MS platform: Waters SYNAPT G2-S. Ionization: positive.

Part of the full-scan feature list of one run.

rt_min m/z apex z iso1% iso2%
0.76 151.123 3.1e3 - - -
0.76 123.092 3.1e3 - - -
0.76 261.125 3.0e3 - - -
0.76 181.086 2.8e3 - - -
0.76 146.060 2.8e3 - - -
0.76 207.113 2.8e3 - - -
0.76 227.140 2.5e3 - - -
0.76 195.149 2.2e3 - - -
0.76 114.066 2.0e3 - - -
0.78 234.149 2.3e4 1 16 -
0.78 136.062 1.2e4 - - -
0.78 166.050 1.0e4 - - -
0.78 127.039 1.0e4 - - -
0.78 174.092 8.0e3 - - -
0.78 123.056 7.9e3 - - -
0.78 349.184 7.4e3 - - -
0.78 219.138 7.3e3 - - -
0.78 283.175 7.2e3 - - -
0.78 305.157 7.1e3 - - -
0.78 409.183 6.0e3 - - -
0.78 266.139 5.3e3 1 28 -
0.78 175.127 4.8e3 - - -
0.78 237.124 4.8e3 - - -
0.78 154.098 4.6e3 - - -
0.78 321.132 4.5e3 - - -
0.78 268.154 4.3e3 - - -
0.78 108.044 4.3e3 - - -
0.78 265.155 4.1e3 - - -
0.78 126.022 4.1e3 - - -
0.78 237.149 4.1e3 - - -
0.78 198.124 4.1e3 - - -
0.78 235.108 4.0e3 - - -
0.78 151.112 4.0e3 - - -
0.78 313.071 3.9e3 - - -
0.78 211.108 3.6e3 - - -
0.78 328.205 3.6e3 - - -
0.78 137.107 3.2e3 - - -
0.78 148.040 3.1e3 - - -
0.78 178.087 3.0e3 - - -
0.78 393.210 3.0e3 - - -
0.78 191.107 2.9e3 - - -
0.78 137.060 2.9e3 - - -
0.78 216.139 2.8e3 - - -
0.78 299.100 2.8e3 - - -
0.78 153.055 2.8e3 - - -
0.78 177.127 2.6e3 - - -
0.78 133.101 2.6e3 - - -
0.78 326.197 2.5e3 - - -
0.78 149.096 2.5e3 - - -
0.78 316.121 2.5e3 - - -
0.78 151.076 2.5e3 - - -
0.78 197.129 2.4e3 - - -
0.78 168.080 2.4e3 - - -
0.78 163.112 2.3e3 - - -
0.78 145.102 2.3e3 - - -
0.78 242.175 2.3e3 - - -
0.78 235.133 2.2e3 - - -
0.78 182.081 2.1e3 - - -
0.78 226.180 2.1e3 - - -
0.78 105.070 2.1e3 - - -
0.78 245.078 2.0e3 - - -
0.78 195.102 2.0e3 - - -
0.78 380.171 1.9e3 - - -
0.78 137.096 1.9e3 - - -
0.80 400.269 9.1e3 1 24 -
0.80 411.184 7.7e3 - - -
0.80 215.085 7.5e3 - - -
0.80 252.159 7.0e3 - - -
0.80 402.284 3.4e3 - - -
0.80 239.139 3.3e3 - - -
0.80 256.155 3.0e3 - - -
0.80 218.118 2.9e3 - - -
0.80 167.082 2.9e3 - - -
0.80 189.128 2.7e3 - - -
0.80 200.107 2.4e3 - - -
0.80 223.144 2.4e3 - - -
0.80 134.096 2.2e3 - - -
0.80 251.091 2.2e3 - - -
0.81 310.163 1.7e4 1 14 -
0.81 140.082 9.4e3 1 14 -
0.81 398.253 7.2e3 - - -
0.81 326.137 5.1e3 - - -
0.81 166.123 3.8e3 - - -
0.81 345.188 3.1e3 - - -
0.81 330.228 2.9e3 - - -
0.81 250.143 2.0e3 - - -
0.84 188.074 9.3e3 1 10 -
0.84 264.121 3.2e3 1 18 -
0.84 168.066 3.0e3 1 11 -
0.84 242.138 2.7e3 - - -
0.84 208.097 2.3e3 - - -
0.86 153.066 2.2e4 1 9 -
0.86 211.119 6.8e3 - - -
0.88 136.039 5.3e4 - - -
0.88 154.050 1.0e4 1 9 -
0.88 308.146 2.1e3 - - -
0.89 374.253 7.3e3 1 22 -
0.89 131.049 6.1e3 1 11 -
0.89 103.054 4.2e3 1 11 -
0.91 270.170 5.3e3 1 19 -
0.95 297.144 3.1e3 - - -
0.98 125.071 2.3e3 - - -
1.01 181.097 4.4e3 - - -
1.01 758.220 4.1e3 1 72 -
1.01 834.239 2.1e3 - - -
1.03 137.043 3.9e3 - - -
1.03 833.239 2.1e3 - - -
1.05 684.201 4.6e3 1 71 53
1.05 610.183 2.9e3 1 55 44
1.08 154.098 7.0e3 1 11 -
1.08 140.071 3.5e3 1 11 -
1.08 298.096 3.0e3 1 17 -
1.08 514.534 2.5e3 1 39 -
1.08 458.471 2.1e3 1 41 -
1.08 136.087 2.0e3 - - -
1.11 139.098 3.8e3 - - -
1.11 167.081 3.0e3 1 21 -
1.11 183.113 2.9e3 - - -
1.11 154.086 2.0e3 - - -
1.13 152.071 4.5e3 - - -
1.13 122.071 2.2e3 - - -
1.15 175.048 2.8e3 - - -
1.15 319.126 2.1e3 1 23 -
1.16 167.093 1.6e4 - - -
1.16 175.127 3.2e3 1 10 -
1.16 170.081 2.9e3 1 10 -
1.16 289.116 2.3e3 1 22 -
1.18 150.055 1.6e4 - - -
1.20 134.060 2.6e3 1 17 -
1.21 317.038 2.2e3 - - -
1.25 194.190 2.4e3 - - -
1.27 251.091 3.4e3 1 14 -
1.27 310.164 2.8e3 - - -
1.28 143.041 2.0e3 - - -
1.40 235.119 1.1e4 1 13 -
1.40 197.128 6.7e3 1 17 -
1.40 321.059 2.9e3 1 15 -
1.43 327.047 3.9e3 1 22 8
1.43 121.065 2.7e3 - - -
1.45 311.074 6.4e3 1 14 -
1.45 252.121 2.1e3 - - -
1.47 130.086 5.6e3 1 8 5
1.47 255.066 3.2e3 - - -
1.48 161.107 7.3e4 1 10 1
1.48 136.062 2.5e4 1 8 -
1.48 184.097 4.8e3 1 13 -
1.48 166.123 4.1e3 1 8 -
1.50 268.104 1.1e4 1 15 3
1.50 143.030 4.1e3 1 14 17
1.52 458.470 2.7e3 - - -
1.53 332.331 5.7e4 1 21 -
1.53 155.082 2.9e3 - - -
1.53 127.039 2.1e3 - - -
1.55 360.362 3.9e4 1 23 -
1.57 144.081 1.0e4 1 6 -
1.59 210.185 4.0e3 - - -
1.59 135.091 2.0e3 - - -
1.62 514.533 2.6e3 - - -
1.65 139.050 2.2e4 - - -
1.70 151.061 3.1e3 - - -
1.72 150.055 5.8e3 - - -
1.79 150.077 2.7e3 - - -
1.80 142.086 4.7e3 - - -
1.89 116.107 6.6e3 1 5 -
1.92 177.102 1.1e5 1 9 -
1.92 184.064 6.6e3 - - -
1.92 149.071 3.5e3 - - -
1.92 222.020 2.8e3 1 10 30
1.92 104.107 2.3e3 - - -
1.95 149.107 4.1e4 1 9 -
1.97 227.125 3.0e3 1 14 -
1.99 114.066 7.9e4 1 4 -
2.02 130.122 1.6e4 1 8 -
2.02 112.112 4.5e3 1 10 -
2.05 183.113 3.3e3 1 15 -
2.07 150.055 6.1e3 1 9 -
2.09 258.108 3.8e3 - - -
2.09 118.122 2.3e3 - - -
2.11 112.050 9.5e3 1 6 -
2.11 121.065 5.6e3 1 13 -
2.11 129.102 2.4e3 - - -
2.14 166.072 7.8e4 1 7 1
2.14 457.088 6.8e3 1 22 13
2.14 297.057 3.2e3 - - -
2.14 259.078 3.0e3 - - -
2.16 149.045 4.7e3 - - -
2.16 275.109 4.4e3 1 14 -
2.16 441.114 4.3e3 1 26 -
2.16 269.074 2.9e3 1 25 -
2.16 124.050 2.4e3 - - -
2.19 190.050 8.8e3 - - -
2.19 436.159 4.7e3 - - -
2.19 144.044 3.7e3 1 16 -
2.19 172.039 1.9e3 1 21 -
2.20 366.154 5.5e3 1 22 -
2.20 243.101 5.3e3 1 21 -
2.20 126.066 3.2e3 - - -
2.20 383.111 2.7e3 1 27 11
2.20 180.087 2.2e3 - - -
2.22 139.050 2.1e3 - - -
2.24 137.046 4.7e3 - - -
2.24 179.081 2.8e3 - - -
2.24 449.106 2.4e3 - - -
2.25 227.102 2.7e3 - - -
2.25 174.149 2.2e3 - - -
2.25 170.092 2.0e3 - - -
2.29 273.075 6.8e3 1 15 -
2.29 833.239 2.4e3 - - -
2.32 760.218 2.4e3 - - -
2.34 684.201 4.7e3 - - -
2.34 131.049 4.6e3 1 15 -
2.34 103.054 2.6e3 1 13 -
2.41 200.128 6.0e3 1 17 -
2.43 317.095 3.8e3 - - -
2.43 610.182 2.7e3 - - -
2.43 241.052 2.4e3 - - -
2.43 475.137 2.3e3 1 21 -
2.51 112.112 3.2e3 1 9 -
2.51 685.201 3.2e3 - - -
2.52 130.123 6.1e3 1 8 -
2.52 758.219 4.3e3 - - -
2.52 686.199 2.5e3 - - -
2.52 834.237 2.1e3 1 48 -
2.54 759.220 3.4e3 - - -
2.54 832.238 2.9e3 - - -
2.56 160.133 3.7e3 - - -
2.63 138.055 1.2e4 1 8 -
2.63 377.144 3.9e3 - - -
2.63 279.134 2.6e3 - - -
2.63 297.144 2.6e3 1 18 -
2.63 650.207 2.5e3 1 20 -
2.63 175.123 2.4e3 1 11 -
2.66 334.121 4.5e3 - - -
2.66 492.164 2.8e3 1 19 -
2.68 159.051 6.0e3 - - -
2.68 176.078 3.6e3 - - -
2.69 271.060 4.4e3 - - -
2.72 118.065 6.7e3 1 10 -
2.72 180.065 3.3e3 1 11 -
2.72 447.091 2.9e3 1 24 -
2.74 105.033 7.1e3 1 10 -
2.81 170.081 3.6e3 1 14 -
2.83 150.091 8.2e3 1 14 -
2.86 130.065 6.6e3 1 12 -
2.95 340.047 2.6e3 - - -
2.95 497.059 2.6e3 - - -
2.96 149.107 5.7e3 1 12 -
2.96 446.052 4.0e3 1 30 -
2.99 177.102 1.4e4 1 11 -
2.99 338.049 3.7e3 - - -
3.01 444.055 3.5e3 1 40 -
3.03 499.055 3.3e3 1 18 74
3.03 448.049 2.7e3 - - -
3.03 607.058 2.0e3 1 55 -
3.13 124.076 4.0e3 1 9 -
3.13 146.060 2.6e3 - - -
3.13 150.077 2.4e3 - - -
3.15 316.211 2.1e3 1 17 -
3.16 297.144 2.6e3 1 24 -
3.16 245.113 2.2e3 - - -
3.16 192.102 2.2e3 - - -
3.20 319.126 6.0e3 1 17 -
3.20 335.100 3.1e3 1 18 -
3.26 366.154 9.6e3 1 20 4
3.26 232.154 2.6e3 - - -
3.26 190.123 2.1e3 - - -
3.28 360.362 3.8e4 - - -
3.28 304.299 4.1e3 - - -
3.28 458.471 2.3e3 1 45 -
3.28 237.123 2.1e3 1 16 -
3.29 279.133 3.3e3 - - -
3.29 152.057 2.2e3 - - -
3.31 116.107 1.5e4 1 7 -
3.31 137.046 3.9e3 1 12 -
3.31 257.080 2.9e3 1 21 -
3.31 175.123 2.8e3 1 18 6
3.31 251.139 2.1e3 - - -
3.33 263.139 3.3e3 - - -
3.36 514.533 2.5e3 1 42 -
3.43 374.253 3.4e3 1 21 -
3.45 280.165 4.6e3 1 18 -
3.45 124.024 2.3e3 - - -
3.45 146.118 2.3e3 - - -
3.47 457.089 2.4e3 1 25 11
3.47 123.044 2.2e3 - - -
3.48 243.101 6.8e3 1 15 -
3.48 436.159 5.7e3 1 24 6
3.48 273.075 4.0e3 1 19 -
3.48 383.112 3.6e3 1 28 7
3.58 174.149 2.7e3 - - -
3.63 180.100 7.0e3 1 15 -
3.63 196.073 6.2e3 1 11 11
3.67 158.118 4.1e5 1 6 1
3.67 271.060 3.6e3 1 27 -
3.67 447.090 3.1e3 1 21 -
3.70 110.060 4.5e3 - - -
3.75 181.086 2.7e3 1 19 -
3.82 257.080 3.3e3 1 23 -
3.83 150.077 9.3e3 1 10 -
3.83 282.119 8.1e3 1 15 -
3.83 120.081 3.7e3 1 9 -
3.85 165.102 7.4e3 1 12 -
3.85 132.102 4.7e3 1 12 -
3.87 206.044 1.1e4 1 11 -
3.94 166.084 1.0e4 - - -
3.94 301.211 6.3e3 1 22 -
3.94 188.071 2.3e3 1 12 -
3.97 182.057 1.2e4 1 9 -
4.00 432.099 4.7e3 1 25 -
4.00 461.106 2.5e3 1 21 6
4.04 285.075 3.9e3 1 21 -
4.07 118.086 5.0e4 - - -
4.07 255.065 2.7e4 1 14 2
4.07 431.096 2.2e4 - - -
4.07 261.180 2.9e3 1 12 -
4.10 202.118 4.9e3 - - -
4.10 152.056 2.7e3 1 8 -
4.12 144.102 8.6e5 1 6 -
4.12 287.196 1.6e4 1 15 2
4.12 279.133 2.0e3 - - -
4.15 119.089 3.0e3 - - -
4.15 162.055 2.5e3 1 10 -
4.17 330.059 6.4e3 - - -
4.17 220.118 5.6e3 1 13 -
4.17 271.059 3.5e3 1 18 -
4.17 202.107 2.6e3 - - -
4.19 171.076 2.2e3 1 13 -
4.22 126.022 4.2e4 1 3 5
4.22 251.036 1.5e4 1 7 10
4.22 376.050 1.4e4 1 11 12
4.22 257.080 7.1e3 1 17 -
4.22 108.011 5.5e3 1 4 6
4.22 273.075 3.4e3 1 20 11
4.24 148.133 1.9e4 - - -
4.24 501.064 1.7e4 1 13 18
4.24 626.078 1.3e4 1 22 24
4.24 751.092 1.3e4 1 29 31
4.24 340.102 4.6e3 1 27 -
4.24 688.584 3.4e3 1 66 -
4.24 813.599 2.9e3 2 53 -
4.24 164.070 2.7e3 1 16 -
4.24 751.592 2.1e3 1 61 13
4.24 139.050 2.0e3 - - -
4.26 773.073 2.0e3 1 27 33
4.27 104.107 2.6e4 1 6 -
4.29 150.056 2.8e3 1 10 -
4.29 326.086 2.7e3 1 12 -
4.31 126.091 2.0e4 1 8 -
4.31 195.113 1.1e4 1 12 -
4.31 116.107 4.1e3 - - -
4.34 144.102 4.3e4 1 7 -
4.35 361.365 5.3e3 - - -
4.35 171.149 3.3e3 - - -
4.35 179.004 2.4e3 - - -
4.37 140.070 1.9e4 1 7 -
4.39 137.071 2.1e5 1 7 -
4.42 332.330 3.0e4 1 25 -
4.44 127.039 8.5e3 - - -
4.44 211.107 3.6e3 - - -
4.46 132.102 2.9e4 1 7 -
4.46 360.361 1.8e4 - - -
4.46 254.161 2.3e3 - - -
4.46 114.091 2.3e3 - - -
4.47 158.117 3.5e3 1 11 -
4.49 325.052 2.0e3 1 11 -
4.51 142.123 2.9e4 1 7 -
4.54 230.186 4.4e3 - - -
4.56 109.076 1.2e4 1 8 -
4.56 126.103 5.5e3 - - -
4.56 304.299 3.1e3 - - -
4.60 138.055 2.7e5 1 6 -
4.60 229.154 8.0e3 1 16 -
4.60 160.097 3.8e3 1 16 -
4.60 124.024 2.3e3 - - -
4.60 160.037 2.2e3 - - -
4.64 176.011 1.1e4 1 8 7
4.64 209.128 2.0e3 - - -
4.66 132.020 3.6e3 - - -
4.67 122.071 1.6e4 1 6 -
4.67 144.047 1.2e4 1 5 5
4.67 201.933 6.2e3 - - -
4.67 265.111 5.2e3 1 17 36
4.67 278.951 4.2e3 1 20 22
4.67 225.969 3.6e3 1 11 17
4.67 378.981 2.7e3 1 18 13
4.69 176.875 3.4e3 - - -
4.69 715.852 2.3e3 1 17 37
4.71 693.814 2.6e3 - - -
4.79 137.943 2.3e3 - - -
4.84 724.799 3.2e4 1 12 56
4.84 728.796 3.9e3 - - -
4.84 434.867 2.7e3 1 10 -
4.87 528.846 3.1e5 1 7 39
4.87 626.823 2.6e5 1 9 49
4.87 332.893 2.4e5 1 4 23
4.87 234.917 1.9e5 1 3 16
4.87 136.940 1.7e5 - - -
4.87 430.869 8.5e4 1 6 30
4.87 822.776 5.6e4 1 13 61
4.87 630.819 2.1e4 1 10 12
